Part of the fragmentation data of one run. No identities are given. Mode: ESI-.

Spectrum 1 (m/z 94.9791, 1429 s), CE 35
76.969 (999)
94.979 (463)

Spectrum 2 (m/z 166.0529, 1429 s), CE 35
68.994 (60)
79.956 (370)
80.964 (28)
122.966 (10)
166.053 (999)

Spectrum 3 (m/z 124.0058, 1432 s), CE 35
79.956 (484)
124.006 (999)

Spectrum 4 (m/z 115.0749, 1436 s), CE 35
54.011 (38)
68.994 (122)
71.012 (757)
71.049 (136)
87.055 (48)
115.075 (999)

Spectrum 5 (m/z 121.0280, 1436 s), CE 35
55.915 (63)
93.033 (290)
94.991 (575)
107.891 (79)
121.028 (999)

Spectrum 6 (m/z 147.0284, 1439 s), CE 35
57.033 (661)
103.893 (759)
147.028 (999)

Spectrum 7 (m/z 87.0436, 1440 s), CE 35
50.066 (23)
58.650 (23)
60.820 (25)
72.359 (28)
75.416 (22)
87.044 (999)

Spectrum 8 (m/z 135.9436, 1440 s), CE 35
109.941 (999)
135.944 (680)

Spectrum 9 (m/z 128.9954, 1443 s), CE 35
57.033 (24)
58.992 (855)
68.994 (781)
85.028 (51)
128.995 (999)

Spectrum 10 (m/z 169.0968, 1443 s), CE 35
51.056 (25)
52.066 (22)
71.012 (98)
82.028 (40)
125.095 (99)
152.107 (36)
169.097 (999)

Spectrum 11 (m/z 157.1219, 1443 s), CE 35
50.962 (18)
90.970 (28)
100.948 (18)
113.059 (114)
157.122 (999)

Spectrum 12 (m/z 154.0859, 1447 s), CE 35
57.492 (54)
61.826 (49)
71.029 (49)
76.802 (52)
89.817 (55)
106.545 (55)
111.468 (54)
154.086 (999)

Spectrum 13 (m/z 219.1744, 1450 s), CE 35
133.065 (5)
219.174 (999)

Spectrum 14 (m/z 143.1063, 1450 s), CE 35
59.335 (26)
82.138 (26)
99.043 (77)
143.106 (999)

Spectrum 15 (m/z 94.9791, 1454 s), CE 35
76.969 (999)
94.979 (474)

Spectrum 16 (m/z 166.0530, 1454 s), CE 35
68.994 (61)
79.956 (352)
80.964 (30)
166.053 (999)

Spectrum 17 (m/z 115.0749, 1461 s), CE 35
59.012 (30)
65.904 (42)
68.994 (66)
71.012 (692)
71.049 (169)
115.075 (999)

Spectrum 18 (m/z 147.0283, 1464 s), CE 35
54.178 (648)
59.844 (548)
60.628 (500)
68.719 (512)
147.028 (999)

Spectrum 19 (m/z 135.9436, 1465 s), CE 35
109.941 (999)
135.944 (701)

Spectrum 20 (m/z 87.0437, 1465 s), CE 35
55.180 (30)
82.955 (23)
87.044 (999)

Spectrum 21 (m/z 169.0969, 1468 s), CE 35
71.012 (46)
125.095 (74)
169.097 (999)

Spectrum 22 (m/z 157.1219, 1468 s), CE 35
63.888 (16)
113.059 (87)
157.122 (999)

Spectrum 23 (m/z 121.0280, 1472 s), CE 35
93.033 (264)
94.956 (58)
94.991 (373)
121.028 (999)

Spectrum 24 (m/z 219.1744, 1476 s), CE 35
219.079 (9)
219.116 (8)
219.140 (14)
219.174 (999)
219.220 (8)
219.258 (13)

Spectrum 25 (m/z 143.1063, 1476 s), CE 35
78.998 (41)
99.043 (130)
99.080 (70)
143.106 (999)

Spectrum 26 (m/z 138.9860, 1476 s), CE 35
73.028 (324)
78.957 (999)
83.002 (174)
113.934 (988)
132.858 (209)

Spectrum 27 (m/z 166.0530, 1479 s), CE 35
68.994 (51)
79.956 (332)
80.964 (33)
166.053 (999)

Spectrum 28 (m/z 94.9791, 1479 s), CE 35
76.969 (999)
94.979 (519)

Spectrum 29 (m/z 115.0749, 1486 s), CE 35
68.994 (170)
71.012 (923)
71.049 (270)
115.075 (999)

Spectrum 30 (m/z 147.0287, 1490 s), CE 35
68.994 (577)
79.083 (450)
147.027 (999)

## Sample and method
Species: Mus musculus
Acquired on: Thermo Q Exactive Orbitrap
Study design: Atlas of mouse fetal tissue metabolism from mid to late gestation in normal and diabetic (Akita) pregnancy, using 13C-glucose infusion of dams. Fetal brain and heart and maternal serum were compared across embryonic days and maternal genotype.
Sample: treatment: 13C-glucose infusion of dam for 3 hours; health: diabetic pregnancy (hyperglycemic); genotype: Akita diabetic dam; material: fetal brain; time: embryonic day 18
Dataset: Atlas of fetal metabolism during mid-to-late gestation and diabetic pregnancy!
